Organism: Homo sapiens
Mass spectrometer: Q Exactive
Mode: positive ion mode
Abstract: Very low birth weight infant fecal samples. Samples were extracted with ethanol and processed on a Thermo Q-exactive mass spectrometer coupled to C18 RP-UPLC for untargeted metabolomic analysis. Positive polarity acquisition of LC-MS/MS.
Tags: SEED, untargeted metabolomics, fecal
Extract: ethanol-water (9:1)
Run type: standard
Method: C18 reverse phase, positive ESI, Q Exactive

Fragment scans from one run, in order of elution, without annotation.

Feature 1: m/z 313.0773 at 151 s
92.0495[229]|93.0527[98]|108.0444[437]|109.0477[216]|156.0114[446]|156.0769[1000]|157.0150[380]|157.0809[461]|158.0068[341]|218.0230[68]|219.0260[75]|245.1032[115]|246.1064[212]|313.0775[781]

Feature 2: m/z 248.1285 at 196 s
59.0496[88]|71.9661[22]|87.0438[46]|97.0652[32]|115.0754[162]|124.0871[1000]|125.0902[37]|159.0093[23]|218.1178[38]|240.1706[19]|248.1281[732]

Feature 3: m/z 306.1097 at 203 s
63.0508[28]|69.0340[39]|90.9765[241]|103.1399[31]|107.9669[69]|115.0752[42]|139.9421[34]|220.9352[34]|306.1093[1000]

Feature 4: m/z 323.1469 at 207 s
59.0497[44]|80.9483[32]|105.8502[31]|128.9536[32]|323.1464[1000]

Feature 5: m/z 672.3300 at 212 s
268.0967[1000]|269.0999[144]|286.1070[414]|287.1104[65]|314.1381[400]|315.1413[81]

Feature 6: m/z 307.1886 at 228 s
59.0497[53]|90.9768[68]|95.0308[53]|107.9671[65]|122.0182[60]|198.1435[60]|305.3572[88]|307.1878[1000]

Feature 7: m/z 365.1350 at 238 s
59.0497[49]|80.9480[116]|90.9764[247]|357.2756[56]|365.1368[1000]

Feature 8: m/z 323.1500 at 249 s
57.0704[46]|71.0858[56]|80.9480[62]|87.0445[69]|101.0598[56]|121.1012[53]|123.1179[54]|128.9535[94]|180.9159[54]|251.1251[59]|277.1788[71]|323.1468[1000]

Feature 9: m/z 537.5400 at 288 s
60.9140[25]|64.9779[25]|80.9481[48]|90.9767[54]|128.9536[133]|140.0684[42]|148.9815[36]|281.2949[399]|282.2780[1000]|283.2815[175]|299.3049[204]|343.2209[30]|523.9786[26]|537.5379[29]

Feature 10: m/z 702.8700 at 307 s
59.0496[39]|90.9766[598]|158.9642[587]|184.0762[30]|226.9518[1000]|230.9194[33]|249.2247[31]|296.8948[31]|306.7219[30]|320.0620[35]|362.9246[155]|430.9194[42]|607.1414[30]|666.9722[32]

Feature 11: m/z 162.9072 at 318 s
62.9822[57]|72.9374[57]|73.0287[38]|87.0439[42]|90.9767[279]|105.0336[1000]|113.9638[270]|116.0707[236]|122.0717[69]|123.0121[161]|123.0920[40]|131.9746[120]|135.0029[126]|162.9082[40]

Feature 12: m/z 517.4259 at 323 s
69.0704[69]|87.0439[78]|90.9765[248]|95.0849[84]|158.9634[69]|169.0843[71]|184.8886[138]|269.2849[89]|449.1895[73]|517.4252[1000]

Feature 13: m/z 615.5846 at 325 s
57.0705[99]|71.0860[94]|87.0440[127]|89.0597[151]|90.9767[153]|106.8829[59]|205.0681[66]|266.8660[73]|303.8582[72]|615.5837[1000]

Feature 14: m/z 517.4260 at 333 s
80.0068[68]|81.0700[82]|83.0854[89]|95.0854[73]|121.1016[75]|197.8704[71]|238.7671[76]|239.1045[68]|386.0713[67]|517.4261[1000]

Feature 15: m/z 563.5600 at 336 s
152.1223[43]|164.0590[43]|187.2166[42]|279.2794[289]|280.2628[1000]|281.2654[91]|297.2904[165]|307.3102[270]|308.2933[841]|309.2974[183]|325.3231[211]|483.6532[46]|526.3384[46]|563.5521[168]

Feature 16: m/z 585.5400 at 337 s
59.0496[98]|69.0701[91]|81.0700[116]|83.0859[51]|89.0598[90]|95.0856[98]|107.0853[56]|108.8797[51]|109.1012[99]|121.1005[50]|585.5330[1000]

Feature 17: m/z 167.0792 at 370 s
55.9524[12]|69.0453[15]|84.0444[31]|87.0441[92]|107.0606[14]|124.0870[1000]|125.0709[83]|125.0822[102]|125.0904[87]|126.0659[29]|138.0776[14]|149.0721[16]|150.0659[25]|167.0799[324]

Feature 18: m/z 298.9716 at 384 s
87.0441[41]|89.0596[126]|90.9766[280]|133.0861[46]|135.0027[144]|162.9978[1000]|164.0012[49]|184.8892[173]|188.8237[23]|208.0542[26]|230.9855[40]|231.0974[58]|265.2140[24]|283.1765[47]

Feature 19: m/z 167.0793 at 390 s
59.0607[12]|83.0604[17]|84.0447[19]|87.0441[344]|109.0762[36]|124.0869[1000]|125.0709[102]|125.0821[129]|125.0905[70]|126.0660[17]|126.1021[13]|149.0711[14]|150.0658[21]|167.0794[361]

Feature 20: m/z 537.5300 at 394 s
90.9762[11]|207.1309[10]|254.2478[13]|281.2948[273]|282.2781[1000]|283.2817[156]|299.3051[242]|300.3086[59]|537.5330[44]

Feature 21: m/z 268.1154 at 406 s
73.0286[46]|87.0441[424]|90.9767[709]|98.9842[71]|101.0597[496]|132.9871[66]|158.9642[156]|172.0968[681]|173.1010[62]|186.1125[1000]|187.1160[122]|194.0788[41]|208.0943[39]|268.1161[217]

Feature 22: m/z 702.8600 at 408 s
59.0497[41]|90.9767[470]|102.9164[35]|158.9639[640]|226.9517[1000]|362.9274[144]

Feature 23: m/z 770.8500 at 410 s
90.9766[344]|158.9643[455]|226.9519[1000]|362.9270[72]|415.7170[40]|666.0884[41]

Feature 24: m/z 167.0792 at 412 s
69.0452[24]|84.0447[29]|87.0441[438]|88.0474[28]|109.0764[27]|124.0870[1000]|125.0712[77]|125.0823[123]|125.0906[94]|148.0871[13]|149.0714[12]|149.0819[13]|150.0663[20]|167.0795[298]

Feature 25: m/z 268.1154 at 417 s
73.0286[45]|87.0441[524]|90.9767[825]|98.9839[50]|101.0597[607]|132.9873[72]|158.9641[223]|172.0968[730]|173.1003[63]|186.1125[1000]|187.1159[125]|194.0789[50]|208.0948[60]|268.1157[219]

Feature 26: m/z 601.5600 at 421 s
64.9588[110]|90.9766[202]|158.9641[229]|162.9981[118]|230.9868[123]|244.1638[92]|262.1534[102]|283.2631[1000]|311.2917[126]|465.1095[106]

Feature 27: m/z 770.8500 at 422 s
89.9597[27]|90.9767[520]|158.9641[681]|226.9516[1000]|227.9553[39]|362.9246[126]|430.9147[55]

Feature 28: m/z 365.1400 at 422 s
73.0287[173]|90.9767[1000]|91.9799[142]|92.9811[40]|151.0969[50]|158.9639[335]|159.9674[134]|160.9683[68]|161.0182[63]|162.9977[54]|198.8054[33]|226.9513[48]|227.9558[42]|365.1353[506]

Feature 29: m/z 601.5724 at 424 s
84.0567[35]|84.0820[36]|90.9766[193]|103.8916[31]|162.9983[50]|221.9338[35]|226.9512[40]|283.2627[80]|298.3482[33]|601.5678[1000]

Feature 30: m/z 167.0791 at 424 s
59.0609[17]|69.0450[32]|84.0446[27]|87.0441[602]|88.0474[27]|109.0762[39]|124.0870[1000]|125.0711[94]|125.0824[187]|125.0905[80]|126.0677[20]|126.1029[16]|148.0867[29]|167.0794[424]
